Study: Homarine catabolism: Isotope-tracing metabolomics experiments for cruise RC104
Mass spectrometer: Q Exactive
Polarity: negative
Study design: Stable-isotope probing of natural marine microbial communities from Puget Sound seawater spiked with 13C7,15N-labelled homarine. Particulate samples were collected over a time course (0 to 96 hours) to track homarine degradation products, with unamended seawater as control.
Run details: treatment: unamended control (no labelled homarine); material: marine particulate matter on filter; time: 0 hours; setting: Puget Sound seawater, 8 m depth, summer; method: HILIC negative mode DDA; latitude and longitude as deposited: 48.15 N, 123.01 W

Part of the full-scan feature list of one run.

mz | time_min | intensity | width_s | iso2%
162.8925 | 15.61 | 1.2e4 | 10 | -
157.0105 | 15.61 | 1.2e4 | 20 | -
61.1149 | 15.63 | 7.8e4 | 6 | -
131.0351 | 15.63 | 6.7e4 | 8 | -
63.9912 | 15.63 | 1.6e4 | 52 | -
212.0255 | 15.63 | 1.5e4 | 84 | -
121.0283 | 15.65 | 3.5e4 | 19 | -
61.9980 | 15.65 | 2.2e4 | 11 | -
157.0001 | 15.65 | 1.3e4 | 27 | -
212.2360 | 15.67 | 3.8e4 | 8 | -
293.1758 | 15.67 | 1.7e4 | 23 | -
185.0825 | 15.67 | 1.4e4 | 8 | -
211.9115 | 15.69 | 5.1e4 | 8 | -
66.0085 | 15.69 | 4.6e4 | 5 | -
147.0665 | 15.69 | 4.5e4 | 21 | -
125.0344 | 15.69 | 3.8e4 | 16 | -
144.0556 | 15.69 | 3.3e4 | 25 | -
65.9972 | 15.69 | 3.1e4 | 9 | -
134.0712 | 15.69 | 2.6e4 | 18 | -
127.0501 | 15.69 | 2.1e4 | 26 | -
98.0347 | 15.69 | 2.0e4 | 19 | -
69.0081 | 15.69 | 1.6e4 | 11 | -
188.0570 | 15.69 | 1.5e4 | 19 | -
104.0241 | 15.69 | 1.4e4 | 16 | -
96.0554 | 15.72 | 3.6e4 | 41 | -
250.9219 | 15.72 | 1.7e4 | 36 | -
108.0383 | 15.72 | 1.7e4 | 35 | -
120.0191 | 15.72 | 1.6e4 | 35 | -
84.0271 | 15.72 | 1.6e4 | 15 | -
158.0461 | 15.72 | 1.6e4 | 17 | -
117.0194 | 15.72 | 1.5e4 | 14 | -
201.0773 | 15.72 | 1.3e4 | 26 | -
92.0322 | 15.74 | 1.4e4 | 55 | -
283.8796 | 15.74 | 1.2e4 | 11 | -
164.9384 | 15.77 | 2.8e4 | 68 | -
138.9361 | 15.77 | 1.1e4 | 10 | -
164.0819 | 15.79 | 1.6e4 | 31 | -
178.0613 | 15.79 | 1.4e4 | 16 | -
184.0620 | 15.81 | 1.3e4 | 19 | -
187.0617 | 15.83 | 2.5e4 | 23 | -
61.0018 | 15.83 | 1.2e4 | 22 | -
155.9993 | 15.85 | 3.1e4 | 89 | -
61.0169 | 15.87 | 6.9e4 | 9 | -
61.1149 | 15.87 | 6.4e4 | 14 | -
212.1320 | 15.87 | 3.6e4 | 15 | -
115.0500 | 15.87 | 1.6e4 | 62 | -
122.9663 | 15.87 | 1.5e4 | 66 | -
118.0034 | 15.87 | 1.4e4 | 40 | -
211.2791 | 15.89 | 3.9e4 | 18 | -
261.9129 | 15.89 | 2.1e4 | 43 | -
245.9134 | 15.91 | 2.1e4 | 20 | -
288.9577 | 15.91 | 1.7e4 | 16 | -
274.9445 | 15.91 | 1.4e4 | 52 | -
184.0066 | 15.91 | 1.4e4 | 37 | -
61.1149 | 15.93 | 7.0e4 | 15 | -
284.2674 | 15.93 | 1.4e4 | 31 | -
275.4092 | 15.93 | 1.4e4 | 24 | -
165.0183 | 15.96 | 1.5e4 | 32 | -
102.0547 | 15.98 | 4.1e4 | 134 | -
262.9118 | 15.98 | 1.8e4 | 37 | -
94.9124 | 15.98 | 1.5e4 | 89 | -
275.8908 | 15.98 | 1.4e4 | 22 | -
154.0863 | 15.98 | 1.3e4 | 35 | -
120.9711 | 15.98 | 1.2e4 | 34 | -
61.0168 | 16.00 | 7.9e4 | 12 | -
121.0282 | 16.00 | 3.1e4 | 7 | -
61.0142 | 16.02 | 1.9e4 | 50 | -
61.0359 | 16.04 | 3.9e4 | 6 | -
264.9104 | 16.04 | 1.7e4 | 26 | -
290.9552 | 16.04 | 1.4e4 | 47 | -
131.0351 | 16.06 | 7.6e4 | 18 | -
191.0566 | 16.06 | 1.5e4 | 45 | -
178.0613 | 16.06 | 1.4e4 | 64 | -
212.3615 | 16.06 | 1.2e4 | 23 | -
162.0300 | 16.06 | 1.2e4 | 9 | -
194.9051 | 16.08 | 1.5e4 | 5 | -
199.9377 | 16.08 | 1.2e4 | 22 | -
280.9053 | 16.10 | 1.7e4 | 25 | -
220.9159 | 16.10 | 1.6e4 | 23 | -
61.0013 | 16.10 | 1.6e4 | 10 | -
92.9743 | 16.10 | 1.2e4 | 75 | -
211.7864 | 16.12 | 1.4e4 | 65 | -
61.0363 | 16.15 | 3.1e4 | 10 | -
212.1225 | 16.15 | 1.8e4 | 36 | -
304.8862 | 16.15 | 1.6e4 | 36 | -
136.9782 | 16.15 | 1.5e4 | 57 | -
322.9181 | 16.15 | 1.2e4 | 35 | -
296.8974 | 16.17 | 1.4e4 | 15 | -
306.8996 | 16.17 | 1.2e4 | 10 | -
131.0351 | 16.19 | 7.0e4 | 10 | -
194.9692 | 16.19 | 1.2e4 | 42 | -
314.8809 | 16.21 | 1.3e4 | 67 | -
221.1539 | 16.21 | 1.2e4 | 18 | -
211.2790 | 16.23 | 3.9e4 | 18 | -
61.1150 | 16.25 | 6.9e4 | 17 | -
61.0360 | 16.25 | 3.2e4 | 23 | -
254.9125 | 16.25 | 2.0e4 | 16 | -
146.0542 | 16.25 | 1.6e4 | 11 | -
192.9754 | 16.25 | 1.4e4 | 54 | -
61.0171 | 16.27 | 6.2e4 | 10 | -
271.9004 | 16.27 | 1.9e4 | 88 | -
300.9237 | 16.27 | 1.8e4 | 114 | -
264.4117 | 16.27 | 1.4e4 | 8 | -
157.0106 | 16.30 | 1.2e4 | 11 | -
131.0351 | 16.31 | 6.6e4 | 7 | -
274.9090 | 16.31 | 1.5e4 | 36 | -
160.0619 | 16.31 | 1.4e4 | 47 | -
84.0271 | 16.31 | 1.3e4 | 29 | -
121.0282 | 16.34 | 3.0e4 | 23 | -
194.9051 | 16.34 | 1.2e4 | 37 | -
100.0391 | 16.36 | 2.6e4 | 30 | -
340.9161 | 16.36 | 1.4e4 | 56 | -
306.8995 | 16.36 | 1.2e4 | 18 | -
266.9200 | 16.36 | 1.2e4 | 14 | -
67.0288 | 16.38 | 1.6e4 | 27 | -
115.0500 | 16.38 | 1.5e4 | 43 | -
338.8956 | 16.38 | 1.4e4 | 14 | -
154.0610 | 16.38 | 1.2e4 | 31 | -
316.9011 | 16.41 | 1.9e4 | 36 | -
141.0002 | 16.43 | 6.8e4 | 40 | -
302.0253 | 16.43 | 2.6e4 | 14 | -
152.9537 | 16.43 | 1.5e4 | 28 | -
61.0364 | 16.44 | 2.2e4 | 26 | -
290.9220 | 16.44 | 1.5e4 | 79 | -
263.9116 | 16.46 | 2.7e4 | 17 | -
121.0280 | 16.46 | 2.4e4 | 6 | -
174.0663 | 16.46 | 1.5e4 | 81 | -
249.9114 | 16.46 | 1.4e4 | 13 | -
116.0191 | 16.48 | 1.8e4 | 31 | -
159.0665 | 16.51 | 6.2e4 | 32 | -
211.2784 | 16.51 | 4.6e4 | 15 | -
146.0348 | 16.51 | 3.2e4 | 9 | -
114.0184 | 16.51 | 3.2e4 | 25 | -
119.0601 | 16.51 | 3.1e4 | 8 | -
151.0614 | 16.51 | 1.5e4 | 26 | -
193.0723 | 16.51 | 1.2e4 | 43 | -
114.9327 | 16.51 | 1.2e4 | 37 | -
161.0822 | 16.53 | 1.9e4 | 48 | -
132.0191 | 16.53 | 1.7e4 | 6 | -
205.0726 | 16.53 | 1.6e4 | 12 | -
135.0664 | 16.53 | 1.5e4 | 23 | -
61.0259 | 16.53 | 1.4e4 | 20 | -
190.9178 | 16.55 | 3.3e4 | 204 | -
284.2675 | 16.55 | 1.2e4 | 16 | -
251.9206 | 16.58 | 1.9e4 | 16 | -
61.0049 | 16.58 | 1.5e4 | 23 | -
206.1622 | 16.58 | 1.5e4 | 60 | -
232.9642 | 16.58 | 1.2e4 | 18 | -
261.9128 | 16.60 | 2.1e4 | 40 | -
264.4119 | 16.60 | 1.7e4 | 7 | -
118.0077 | 16.60 | 1.2e4 | 19 | -
61.1149 | 16.62 | 8.0e4 | 12 | -
203.9282 | 16.62 | 1.3e4 | 15 | -
222.9293 | 16.64 | 4.3e4 | 309 | -
121.0282 | 16.64 | 3.4e4 | 41 | -
212.2363 | 16.64 | 3.3e4 | 24 | -
209.0086 | 16.64 | 3.2e4 | 20 | -
117.9274 | 16.64 | 2.8e4 | 32 | -
304.8863 | 16.64 | 1.2e4 | 7 | -
61.0174 | 16.66 | 7.2e4 | 6 | -
211.9112 | 16.66 | 4.4e4 | 5 | -
165.0183 | 16.66 | 1.9e4 | 20 | -
76.0026 | 16.66 | 1.2e4 | 30 | -
220.9440 | 16.68 | 1.9e4 | 84 | -
199.9373 | 16.68 | 1.6e4 | 16 | -
212.1239 | 16.68 | 1.5e4 | 9 | -
96.9104 | 16.70 | 2.0e4 | 20 | -
188.0569 | 16.70 | 1.9e4 | 16 | -
191.0931 | 16.70 | 1.8e4 | 17 | -
326.8748 | 16.70 | 1.7e4 | 14 | -
107.0366 | 16.70 | 1.6e4 | 43 | -
122.0711 | 16.70 | 1.6e4 | 30 | -
187.9299 | 16.70 | 1.5e4 | 12 | -
191.0566 | 16.70 | 1.5e4 | 59 | -
253.9022 | 16.72 | 1.9e4 | 12 | -
84.0270 | 16.72 | 1.8e4 | 13 | -
212.0254 | 16.72 | 1.5e4 | 50 | -
215.0820 | 16.75 | 1.2e4 | 10 | -
264.9103 | 16.77 | 1.2e4 | 9 | -
131.0351 | 16.79 | 8.4e4 | 37 | -
274.9217 | 16.79 | 1.6e4 | 126 | -
110.0234 | 16.79 | 1.6e4 | 10 | -
132.0191 | 16.79 | 1.5e4 | 21 | -
61.9980 | 16.81 | 2.8e4 | 46 | -
199.9563 | 16.81 | 1.5e4 | 13 | -
147.0301 | 16.81 | 1.3e4 | 13 | -
118.0034 | 16.81 | 1.2e4 | 35 | -
61.0169 | 16.83 | 7.7e4 | 6 | -
61.1150 | 16.83 | 6.8e4 | 12 | -
254.9124 | 16.83 | 1.9e4 | 16 | -
250.9217 | 16.83 | 1.4e4 | 12 | -
203.0929 | 16.83 | 1.3e4 | 45 | -
255.0996 | 16.83 | 1.2e4 | 8 | -
98.9655 | 16.85 | 6.7e4 | 10 | -
158.0461 | 16.85 | 1.8e4 | 11 | -
117.0194 | 16.85 | 1.8e4 | 36 | -
151.0614 | 16.85 | 1.7e4 | 14 | -
142.0399 | 16.85 | 1.4e4 | 23 | -
183.0668 | 16.85 | 1.2e4 | 8 | -
174.0775 | 16.85 | 1.2e4 | 21 | -
210.0775 | 16.85 | 1.2e4 | 16 | -
159.0300 | 16.85 | 1.2e4 | 9 | -
162.0775 | 16.87 | 1.2e4 | 71 | -
298.9031 | 16.89 | 1.6e4 | 13 | -
232.9237 | 16.89 | 1.5e4 | 48 | -
94.9629 | 16.91 | 5.0e4 | 229 | -
212.0169 | 16.91 | 3.3e4 | 52 | -
274.9445 | 16.91 | 1.6e4 | 18 | -
61.0028 | 16.91 | 1.2e4 | 33 | -
245.4254 | 16.91 | 1.2e4 | 6 | -
61.0003 | 16.93 | 7.4e4 | 10 | -
75.0074 | 16.93 | 5.4e4 | 95 | -
61.0018 | 16.93 | 2.0e4 | 61 | -
93.0000 | 16.93 | 1.5e4 | 10 | -
160.0618 | 16.93 | 1.4e4 | 23 | -
141.0294 | 16.93 | 1.2e4 | 20 | -
143.9145 | 16.95 | 3.5e4 | 77 | -
99.9245 | 16.95 | 3.4e4 | 78 | -
264.4118 | 16.95 | 2.2e4 | 23 | -
272.4009 | 16.95 | 1.2e4 | 9 | -
262.4134 | 16.98 | 1.6e4 | 26 | -
220.9158 | 16.98 | 1.4e4 | 32 | -
199.1695 | 16.98 | 1.3e4 | 48 | -
174.9402 | 17.00 | 3.4e4 | 245 | -
126.0297 | 17.00 | 1.2e4 | 19 | -
101.0343 | 17.02 | 2.4e4 | 30 | -
256.8901 | 17.02 | 1.3e4 | 24 | -
426.8503 | 17.04 | 1.2e4 | 9 | -
302.0237 | 17.06 | 1.7e4 | 12 | -
76.9967 | 17.06 | 1.5e4 | 40 | -
275.8910 | 17.06 | 1.3e4 | 42 | -
258.9106 | 17.06 | 1.2e4 | 13 | -
244.9249 | 17.06 | 1.2e4 | 15 | -
211.2788 | 17.08 | 4.7e4 | 18 | -
274.9445 | 17.08 | 1.8e4 | 56 | -
273.9249 | 17.08 | 1.6e4 | 14 | -
136.9782 | 17.08 | 1.3e4 | 90 | -
212.8741 | 17.10 | 4.7e4 | 20 | -
161.0459 | 17.12 | 3.7e4 | 5 | -
185.0824 | 17.12 | 1.8e4 | 69 | -
147.0301 | 17.12 | 1.6e4 | 9 | -
157.0104 | 17.12 | 1.2e4 | 9 | -
61.0173 | 17.14 | 3.4e4 | 6 | -
164.0819 | 17.14 | 1.8e4 | 23 | -
183.0668 | 17.14 | 1.6e4 | 13 | -
179.0566 | 17.14 | 1.3e4 | 49 | -
191.0931 | 17.14 | 1.3e4 | 14 | -
117.0446 | 17.14 | 1.2e4 | 16 | -
61.0047 | 17.14 | 1.2e4 | 16 | -
254.9226 | 17.14 | 1.2e4 | 17 | -
306.8995 | 17.16 | 1.2e4 | 25 | -
98.9655 | 17.19 | 7.6e4 | 131 | -
322.9180 | 17.19 | 1.3e4 | 18 | -
141.0003 | 17.21 | 6.6e4 | 106 | -
265.9095 | 17.21 | 1.5e4 | 43 | -
200.9530 | 17.21 | 1.3e4 | 127 | -
61.0358 | 17.23 | 3.6e4 | 18 | -
248.9650 | 17.23 | 2.1e4 | 170 | -
250.9218 | 17.23 | 1.6e4 | 18 | -
249.9659 | 17.23 | 1.6e4 | 11 | -
212.9274 | 17.23 | 1.6e4 | 17 | -
157.0104 | 17.23 | 1.4e4 | 11 | -
102.9874 | 17.23 | 1.2e4 | 9 | -
188.9535 | 17.25 | 5.1e4 | 364 | -
298.9032 | 17.25 | 2.0e4 | 22 | -
267.9023 | 17.25 | 1.6e4 | 28 | -
222.9142 | 17.25 | 1.5e4 | 71 | -
125.8984 | 17.25 | 1.1e4 | 22 | -
95.9788 | 17.27 | 5.6e4 | 331 | -
262.9012 | 17.27 | 2.4e4 | 54 | -
118.0077 | 17.27 | 1.8e4 | 23 | -
228.0694 | 17.27 | 1.8e4 | 146 | -
276.9419 | 17.27 | 1.5e4 | 18 | -
176.0820 | 17.27 | 1.3e4 | 19 | -
192.9754 | 17.27 | 1.3e4 | 12 | -
61.0160 | 17.30 | 6.2e4 | 12 | -
187.9300 | 17.30 | 1.3e4 | 23 | -
215.9930 | 17.32 | 2.0e4 | 135 | -
249.9116 | 17.32 | 1.3e4 | 12 | -
296.8976 | 17.32 | 1.3e4 | 13 | -
212.1314 | 17.34 | 3.5e4 | 52 | -
92.9743 | 17.34 | 1.6e4 | 67 | -
129.0293 | 17.34 | 1.2e4 | 16 | -
122.9663 | 17.36 | 1.3e4 | 29 | -
212.8742 | 17.39 | 4.5e4 | 9 | -
211.2788 | 17.39 | 4.0e4 | 16 | -
302.0256 | 17.39 | 2.0e4 | 28 | -
117.0908 | 17.39 | 1.6e4 | 21 | -
191.0931 | 17.39 | 1.5e4 | 58 | -
211.7864 | 17.39 | 1.5e4 | 62 | -
232.9237 | 17.39 | 1.3e4 | 38 | -
92.9585 | 17.39 | 1.3e4 | 46 | -
61.0363 | 17.40 | 2.5e4 | 55 | -
264.4121 | 17.40 | 1.6e4 | 21 | -
61.0204 | 17.40 | 1.4e4 | 22 | -
61.0080 | 17.40 | 1.4e4 | 17 | -
274.9089 | 17.42 | 2.0e4 | 25 | -
194.9692 | 17.44 | 1.7e4 | 84 | -
157.0105 | 17.44 | 1.3e4 | 12 | -
94.0397 | 17.44 | 1.1e4 | 21 | -
189.0773 | 17.47 | 5.2e4 | 14 | -
211.9118 | 17.47 | 4.0e4 | 25 | -
121.0282 | 17.47 | 3.0e4 | 26 | -
151.0502 | 17.47 | 2.2e4 | 15 | -
76.0027 | 17.47 | 2.0e4 | 12 | -
228.0883 | 17.47 | 1.9e4 | 10 | -
200.0933 | 17.47 | 1.8e4 | 38 | -
185.0825 | 17.47 | 1.8e4 | 14 | -
210.0778 | 17.47 | 1.8e4 | 14 | -
146.0542 | 17.47 | 1.7e4 | 20 | -
174.0775 | 17.47 | 1.6e4 | 29 | -
191.0566 | 17.47 | 1.6e4 | 18 | -
212.1239 | 17.47 | 1.5e4 | 19 | -
141.0293 | 17.47 | 1.4e4 | 17 | -
156.0556 | 17.47 | 1.3e4 | 31 | -
267.9022 | 17.47 | 1.2e4 | 16 | -
123.0300 | 17.47 | 1.2e4 | 18 | -
61.9980 | 17.49 | 3.0e4 | 47 | -
108.0554 | 17.49 | 2.7e4 | 22 | -
183.0668 | 17.49 | 1.3e4 | 21 | -
212.2385 | 17.49 | 1.2e4 | 10 | -
212.0171 | 17.54 | 3.6e4 | 45 | -
199.9563 | 17.56 | 1.3e4 | 26 | -
212.1327 | 17.58 | 2.9e4 | 13 | -
142.9620 | 17.58 | 2.7e4 | 43 | -
275.9074 | 17.58 | 1.5e4 | 10 | -
298.9031 | 17.60 | 1.4e4 | 62 | -
132.0191 | 17.62 | 1.3e4 | 22 | -
147.0301 | 17.62 | 1.3e4 | 45 | -
121.0282 | 17.64 | 3.4e4 | 10 | -
157.0103 | 17.64 | 1.7e4 | 15 | -
122.9663 | 17.64 | 1.2e4 | 46 | -
206.1624 | 17.66 | 1.6e4 | 25 | -
295.8870 | 17.66 | 1.4e4 | 20 | -
244.9248 | 17.66 | 1.3e4 | 16 | -
263.4018 | 17.66 | 1.2e4 | 13 | -
126.0297 | 17.69 | 1.7e4 | 53 | -
125.8989 | 17.69 | 1.3e4 | 12 | -
176.0457 | 17.69 | 1.3e4 | 52 | -
143.0349 | 17.69 | 1.2e4 | 9 | -
176.0820 | 17.69 | 1.2e4 | 18 | -
212.1310 | 17.71 | 3.7e4 | 13 | -
85.0393 | 17.73 | 1.6e4 | 17 | -
229.9151 | 17.73 | 1.2e4 | 12 | -
102.0547 | 17.76 | 3.9e4 | 42 | -
134.0712 | 17.77 | 3.2e4 | 18 | -
76.9867 | 17.77 | 2.8e4 | 39 | -
76.0027 | 17.77 | 2.3e4 | 20 | -
84.0441 | 17.77 | 1.5e4 | 19 | -
212.2385 | 17.77 | 1.5e4 | 8 | -
115.0136 | 17.77 | 1.4e4 | 34 | -
172.0506 | 17.77 | 1.2e4 | 16 | -
82.0478 | 17.77 | 1.2e4 | 12 | -
208.9491 | 17.80 | 4.9e4 | 339 | -
94.0033 | 17.80 | 3.2e4 | 10 | -
158.0462 | 17.80 | 1.6e4 | 44 | -
222.9142 | 17.80 | 1.2e4 | 17 | -
75.0074 | 17.82 | 6.5e4 | 56 | -
121.0281 | 17.82 | 2.3e4 | 5 | -
293.1757 | 17.82 | 1.5e4 | 50 | -
273.9249 | 17.82 | 1.4e4 | 17 | -
61.1150 | 17.84 | 7.7e4 | 12 | -
66.0084 | 17.84 | 5.8e4 | 9 | -
256.9463 | 17.84 | 4.8e4 | 379 | -
212.0172 | 17.84 | 3.6e4 | 17 | -
215.0820 | 17.84 | 1.5e4 | 19 | -
211.2786 | 17.86 | 4.4e4 | 37 | -
96.0078 | 17.86 | 3.2e4 | 38 | -
120.0190 | 17.86 | 2.8e4 | 21 | -
135.0300 | 17.86 | 2.0e4 | 18 | -
67.0288 | 17.86 | 1.9e4 | 25 | -
185.0825 | 17.86 | 1.8e4 | 16 | -
183.0668 | 17.86 | 1.7e4 | 7 | -
275.9076 | 17.86 | 1.6e4 | 21 | -
149.0539 | 17.86 | 1.3e4 | 36 | -
326.8750 | 17.86 | 1.3e4 | 10 | -
225.0888 | 17.86 | 1.2e4 | 8 | -
148.0617 | 17.86 | 1.2e4 | 22 | -
180.0769 | 17.86 | 1.1e4 | 33 | -
173.0824 | 17.88 | 3.0e4 | 31 | -
162.0775 | 17.88 | 2.1e4 | 12 | -
92.0322 | 17.88 | 1.8e4 | 84 | -
210.0777 | 17.88 | 1.6e4 | 17 | -
141.0294 | 17.88 | 1.5e4 | 10 | -
102.9874 | 17.88 | 1.2e4 | 43 | -
314.8808 | 17.91 | 1.9e4 | 22 | -
284.2674 | 17.91 | 1.7e4 | 78 | -
318.8860 | 17.91 | 1.5e4 | 12 | -
176.0821 | 17.91 | 1.4e4 | 5 | -
256.8903 | 17.91 | 1.3e4 | 28 | -
235.1209 | 17.93 | 1.6e4 | 18 | -
114.9850 | 17.93 | 1.6e4 | 17 | -
165.0183 | 17.93 | 1.2e4 | 19 | -
61.1149 | 17.95 | 7.5e4 | 9 | -
173.9767 | 17.95 | 2.7e4 | 47 | -
264.9427 | 17.95 | 2.0e4 | 60 | -
204.0882 | 17.95 | 1.6e4 | 64 | -
199.1695 | 17.95 | 1.5e4 | 102 | -
61.0037 | 17.95 | 1.4e4 | 10 | -
193.0723 | 17.97 | 1.5e4 | 26 | -
